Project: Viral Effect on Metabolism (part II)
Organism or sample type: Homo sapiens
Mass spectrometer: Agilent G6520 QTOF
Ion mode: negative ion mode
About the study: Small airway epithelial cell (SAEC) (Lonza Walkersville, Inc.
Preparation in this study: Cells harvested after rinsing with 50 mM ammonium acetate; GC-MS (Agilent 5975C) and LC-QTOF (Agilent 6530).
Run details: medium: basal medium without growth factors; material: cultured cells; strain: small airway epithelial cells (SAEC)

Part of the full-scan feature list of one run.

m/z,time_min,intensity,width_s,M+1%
263.038,13.43,1.5e3,13,-
605.997,13.43,1.1e3,67,-
365.235,13.46,1.2e3,9,-
517.282,13.46,1.2e3,22,-
230.992,13.46,1.1e3,13,-
607.383,13.48,2.3e3,409,-
432.264,13.48,1.4e3,26,-
205.052,13.48,1.2e3,27,-
196.994,13.48,1.2e3,20,-
474.272,13.48,1.0e3,26,-
487.281,13.49,2.8e3,76,-
274.050,13.49,1.4e3,12,-
475.302,13.49,1.1e3,9,-
222.894,13.49,1.0e3,10,-
347.215,13.49,1.0e3,11,-
463.282,13.51,1.7e3,35,-
180.992,13.51,9.8e2,19,-
591.340,13.53,1.2e3,12,-
261.126,13.53,1.1e3,20,-
461.283,13.54,2.4e3,27,-
435.284,13.54,1.7e3,10,-
232.923,13.54,1.3e3,10,-
291.100,13.54,1.2e3,14,-
209.069,13.56,1.2e3,26,-
154.062,13.56,1.1e3,64,-
471.264,13.56,9.9e2,21,-
448.269,13.58,1.3e3,37,-
364.237,13.58,1.2e3,47,-
391.245,13.58,1.1e3,26,-
583.338,13.58,1.1e3,13,-
450.313,13.58,1.0e3,36,-
489.279,13.61,2.4e3,80,33
472.252,13.61,1.0e3,11,-
220.065,13.64,1.4e3,71,-
228.932,13.64,1.0e3,44,-
249.022,13.66,2.9e3,11,-
245.113,13.66,1.4e3,8,-
180.990,13.66,1.3e3,35,-
275.104,13.68,1.2e3,24,-
167.036,13.69,1.3e3,15,-
174.954,13.69,1.1e3,6,-
244.057,13.71,2.9e3,18,-
202.054,13.71,2.0e3,80,-
95.962,13.71,1.2e3,16,-
123.994,13.71,1.1e3,9,-
638.951,13.71,1.0e3,14,-
608.379,13.71,9.8e2,36,-
325.019,13.73,1.2e3,15,-
78.959,13.74,2.4e3,12,-
470.254,13.74,1.4e3,80,-
132.996,13.74,1.3e3,76,-
513.289,13.74,1.1e3,20,-
242.080,13.76,3.0e3,12,-
480.969,13.76,2.2e3,10,-
260.008,13.76,1.2e3,13,-
82.975,13.76,1.1e3,31,-
118.951,13.76,9.7e2,14,-
280.982,13.78,1.1e3,39,-
663.354,13.78,1.1e3,67,-
116.998,13.78,1.0e3,30,-
588.953,13.79,2.4e3,11,18
461.286,13.79,2.0e3,58,-
180.952,13.79,1.1e3,50,-
673.477,13.79,1.0e3,13,-
230.991,13.81,1.3e3,16,-
503.277,13.81,1.2e3,68,-
430.972,13.83,2.1e3,16,-
645.447,13.83,1.3e3,16,-
538.957,13.84,2.3e3,13,-
460.310,13.84,1.1e3,14,-
472.257,13.84,9.8e2,11,-
418.250,13.86,1.2e3,29,-
206.914,13.86,1.0e3,33,-
242.079,13.88,1.3e3,10,-
262.074,13.88,1.2e3,36,-
459.310,13.89,2.7e3,82,-
209.069,13.89,1.4e3,62,-
414.252,13.89,1.2e3,51,-
249.025,13.91,3.3e3,46,-
432.264,13.91,1.3e3,41,-
230.989,13.91,1.2e3,7,-
244.906,13.93,2.2e3,74,-
174.059,13.93,2.0e3,76,-
271.013,13.93,1.1e3,8,-
192.069,13.94,1.1e3,16,-
460.300,13.94,9.9e2,14,-
488.960,13.98,2.0e3,15,-
515.291,13.98,1.6e3,40,-
490.291,13.98,1.2e3,11,-
257.114,13.98,1.0e3,12,-
608.383,13.98,1.0e3,15,-
313.078,13.99,1.9e3,13,-
380.975,13.99,1.7e3,19,-
335.061,13.99,1.2e3,10,-
194.939,13.99,1.2e3,74,-
472.252,13.99,1.1e3,32,-
351.094,13.99,1.0e3,40,-
391.252,13.99,1.0e3,7,-
297.104,14.01,2.3e3,16,-
274.052,14.01,1.5e3,59,-
